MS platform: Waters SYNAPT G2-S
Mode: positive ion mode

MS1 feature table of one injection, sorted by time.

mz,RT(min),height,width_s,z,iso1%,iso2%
788.1603,6.94,4.7e3,21,-,-,-
631.1219,6.94,4.3e3,17,-,-,-
631.3226,6.94,4.3e3,42,-,-,-
639.3099,6.94,3.4e3,21,-,-,-
762.3368,6.94,2.8e3,25,-,-,-
635.3132,6.94,2.3e3,72,-,-,-
707.3448,6.94,2.1e3,33,-,-,-
492.2519,6.94,2.1e3,55,-,-,-
731.3612,6.94,1.9e3,44,-,-,-
642.2874,6.94,1.8e3,26,-,-,-
809.3915,6.94,1.6e3,30,-,-,-
596.3150,6.94,1.4e3,21,-,-,-
711.3282,6.94,1.4e3,30,-,-,-
533.2757,7.00,5.9e3,47,2,63,-
712.3602,7.00,4.0e3,17,-,-,-
679.3232,7.00,3.3e3,42,-,-,-
784.3572,7.00,2.5e3,47,-,-,-
616.3208,7.00,2.3e3,60,-,-,-
513.2676,7.00,2.0e3,123,-,-,-
745.3743,7.00,1.9e3,30,-,-,-
625.3117,7.00,1.8e3,56,-,-,-
807.3746,7.00,1.6e3,30,-,-,-
619.3281,7.09,3.7e3,30,-,-,-
639.3366,7.09,3.6e3,16,-,-,-
780.3760,7.09,3.1e3,25,-,-,-
600.3079,7.09,2.9e3,26,-,-,-
492.2737,7.09,2.5e3,30,-,-,-
627.3257,7.09,2.3e3,34,-,-,-
728.3427,7.09,2.2e3,44,-,-,-
577.3055,7.09,2.2e3,21,-,-,-
688.3299,7.09,2.2e3,68,-,-,-
589.2996,7.09,2.0e3,56,-,-,-
695.3509,7.09,2.0e3,46,-,-,-
557.2817,7.09,1.9e3,34,-,-,-
796.3814,7.09,1.8e3,30,-,-,-
683.3166,7.09,1.5e3,39,-,-,-
742.3591,7.15,3.5e3,35,-,-,-
620.6552,7.15,2.9e3,25,-,-,-
749.3664,7.15,2.7e3,21,-,-,-
706.3370,7.15,2.7e3,22,-,-,-
563.2865,7.15,2.3e3,82,-,-,-
697.3363,7.15,1.9e3,60,-,-,-
739.3451,7.15,1.9e3,26,-,-,-
519.2666,7.23,7.1e3,25,-,-,-
793.3770,7.23,6.8e3,30,-,-,-
709.3745,7.23,6.0e3,17,-,-,-
793.1775,7.23,5.5e3,21,-,-,-
793.5784,7.23,4.1e3,30,-,-,-
724.3562,7.23,3.3e3,34,-,-,-
586.2958,7.23,2.9e3,110,-,-,-
554.2901,7.23,2.9e3,46,-,-,-
601.2991,7.23,2.9e3,34,-,-,-
555.2924,7.23,2.9e3,17,-,-,-
619.9925,7.23,2.5e3,17,-,-,-
133.0609,7.23,2.5e3,153,-,-,-
619.3102,7.23,2.4e3,33,-,-,-
590.2956,7.23,2.2e3,30,-,-,-
729.3432,7.23,2.0e3,47,-,-,-
670.3472,7.23,2.0e3,35,-,-,-
752.3684,7.23,1.8e3,51,-,-,-
617.3054,7.29,7.0e3,17,-,-,-
793.1841,7.29,6.3e3,34,-,-,-
517.7643,7.29,4.1e3,39,-,-,-
633.3261,7.29,3.9e3,55,-,-,-
773.3651,7.29,2.9e3,30,-,-,-
672.3154,7.29,2.4e3,46,-,-,-
648.3213,7.29,2.3e3,39,-,-,-
769.3539,7.29,2.3e3,37,-,-,-
748.3662,7.29,2.2e3,42,-,-,-
559.2769,7.29,1.9e3,68,-,-,-
574.2893,7.38,7.2e3,46,-,-,-
792.9816,7.38,5.3e3,21,-,-,-
755.3687,7.38,3.9e3,39,-,-,-
766.3627,7.38,3.5e3,30,-,-,-
755.7636,7.38,3.3e3,21,-,-,-
718.3561,7.38,2.8e3,21,-,-,-
656.3432,7.38,1.9e3,21,-,-,-
765.3614,7.38,1.4e3,34,-,-,-
606.3182,7.44,7.2e3,25,2,60,-
629.8221,7.44,7.0e3,26,2,109,-
663.3138,7.44,2.8e3,30,-,-,-
552.2847,7.44,2.7e3,51,-,-,-
667.3070,7.44,2.5e3,21,-,-,-
770.3606,7.44,2.0e3,21,-,-,-
693.3563,7.50,5.2e3,30,-,-,-
704.3540,7.50,3.4e3,51,-,-,-
707.6439,7.58,8.1e3,26,-,-,-
697.3551,7.58,7.1e3,30,-,-,-
695.6388,7.58,7.0e3,30,-,-,-
723.3595,7.58,6.9e3,21,-,-,-
707.5042,7.58,6.4e3,30,-,-,-
682.3499,7.58,6.3e3,21,-,-,-
707.3600,7.58,6.2e3,34,-,-,-
702.0687,7.58,6.0e3,26,-,-,-
682.1853,7.58,6.0e3,23,-,-,-
749.3784,7.58,5.9e3,26,-,-,-
585.3016,7.58,4.8e3,35,-,-,-
707.2139,7.58,4.8e3,23,-,-,-
610.3102,7.58,4.8e3,34,-,-,-
608.3122,7.58,4.7e3,47,-,-,-
603.3167,7.58,4.5e3,42,-,-,-
614.5610,7.58,4.1e3,25,-,-,-
576.3007,7.58,4.1e3,21,-,-,-
705.6471,7.58,4.0e3,26,-,-,-
825.4225,7.58,4.0e3,16,-,-,-
691.3476,7.58,3.7e3,51,-,-,-
681.3305,7.58,3.0e3,25,-,-,-
546.2865,7.58,2.9e3,18,-,-,-
716.3566,7.58,2.8e3,52,-,-,-
597.3008,7.58,2.4e3,46,-,-,-
835.4105,7.58,2.2e3,44,-,-,-
592.3029,7.65,7.2e3,39,-,-,-
676.3456,7.65,5.5e3,30,-,-,-
694.3514,7.65,5.1e3,30,-,-,-
592.0533,7.65,5.0e3,23,-,-,-
533.2702,7.65,4.7e3,35,-,-,-
598.3031,7.65,4.5e3,64,-,-,-
709.3525,7.65,4.2e3,35,-,-,-
700.3542,7.65,3.2e3,26,-,-,-
810.4029,7.65,2.8e3,35,-,-,-
626.6993,7.65,2.2e3,21,-,-,-
657.3382,7.73,7.4e3,51,1,66,-
642.3411,7.73,6.0e3,39,-,-,-
680.7613,7.73,4.9e3,30,-,-,-
798.3972,7.73,4.9e3,42,-,-,-
612.3109,7.73,4.0e3,116,-,-,-
819.4044,7.73,4.0e3,26,-,-,-
816.4102,7.73,3.9e3,18,-,-,-
596.3020,7.73,3.1e3,30,-,-,-
628.3143,7.73,2.7e3,72,-,-,-
779.3740,7.73,2.7e3,72,-,-,-
525.2757,7.73,2.7e3,39,-,-,-
548.2837,7.73,2.6e3,64,-,-,-
756.3836,7.73,2.5e3,102,-,-,-
625.3217,7.73,2.4e3,69,-,-,-
646.6220,7.79,7.9e3,16,-,-,-
722.8650,7.79,7.4e3,26,-,-,-
680.9039,7.79,6.5e3,25,-,-,-
694.6367,7.79,5.9e3,23,-,-,-
681.0515,7.79,5.7e3,25,-,-,-
831.9113,7.79,5.2e3,37,-,-,-
689.8528,7.79,4.6e3,55,-,-,-
715.3557,7.79,4.4e3,85,-,-,-
676.6299,7.79,4.3e3,23,-,-,-
713.9375,7.79,4.0e3,21,-,-,-
655.7434,7.79,3.9e3,23,-,-,-
662.3182,7.79,3.6e3,72,-,-,-
666.3399,7.79,3.5e3,56,-,-,-
811.4122,7.79,3.5e3,30,-,-,-
818.4102,7.79,3.2e3,42,2,129,-
613.3073,7.79,3.1e3,90,-,-,-
713.3640,7.79,3.0e3,16,-,-,-
681.4886,7.79,2.9e3,21,-,-,-
603.3013,7.79,2.4e3,30,-,-,-
218.0760,7.88,8.0e3,17,-,-,-
847.8966,7.88,7.7e3,16,2,95,-
742.3809,7.88,4.2e3,35,-,-,-
681.3548,7.88,4.1e3,30,-,-,-
649.3181,7.88,3.2e3,64,-,-,-
806.3835,7.88,3.0e3,90,-,-,-
725.3599,7.88,2.8e3,69,-,-,-
677.7742,7.94,7.3e3,21,-,-,-
594.6109,7.94,6.9e3,17,3,120,-
754.3890,7.94,6.5e3,21,-,-,-
789.3837,7.94,5.7e3,34,-,-,-
791.3861,7.94,5.2e3,74,-,-,-
677.2040,7.94,4.9e3,21,-,-,-
660.3279,7.94,4.3e3,51,-,-,-
832.4012,7.94,4.1e3,16,-,-,-
648.3303,7.94,4.1e3,34,-,-,-
777.3844,7.94,3.7e3,69,-,-,-
670.3361,7.94,2.9e3,30,-,-,-
656.3086,7.94,2.5e3,25,-,-,-
807.3772,8.00,5.5e3,39,-,-,-
790.5705,8.00,5.0e3,30,-,-,-
682.3399,8.00,4.2e3,56,-,-,-
714.3452,8.00,4.1e3,26,-,-,-
708.3364,8.00,2.5e3,42,-,-,-
771.3849,8.00,2.2e3,30,-,-,-
663.3092,8.00,2.1e3,42,-,-,-
695.3592,8.08,7.7e3,17,-,-,-
776.3678,8.08,4.3e3,86,-,-,-
734.3570,8.08,3.8e3,30,-,-,-
822.4107,8.08,3.2e3,60,-,-,-
653.3310,8.08,2.9e3,21,-,-,-
731.3479,8.08,2.2e3,35,-,-,-
827.1404,8.14,7.9e3,52,-,-,-
688.3443,8.14,7.7e3,35,1,64,-
791.3710,8.14,6.1e3,74,-,-,-
755.3610,8.14,6.1e3,17,1,35,-
827.3331,8.14,5.0e3,42,-,-,-
763.3718,8.14,5.0e3,17,-,-,-
624.3177,8.14,4.3e3,51,-,-,-
648.6553,8.14,4.0e3,21,-,-,-
804.4017,8.14,3.4e3,39,-,-,-
695.2171,8.14,3.4e3,26,-,-,-
702.3406,8.14,2.9e3,25,-,-,-
722.3651,8.14,2.0e3,17,-,-,-
841.1032,8.23,7.5e3,17,3,185,-
609.3130,8.23,6.7e3,42,1,47,-
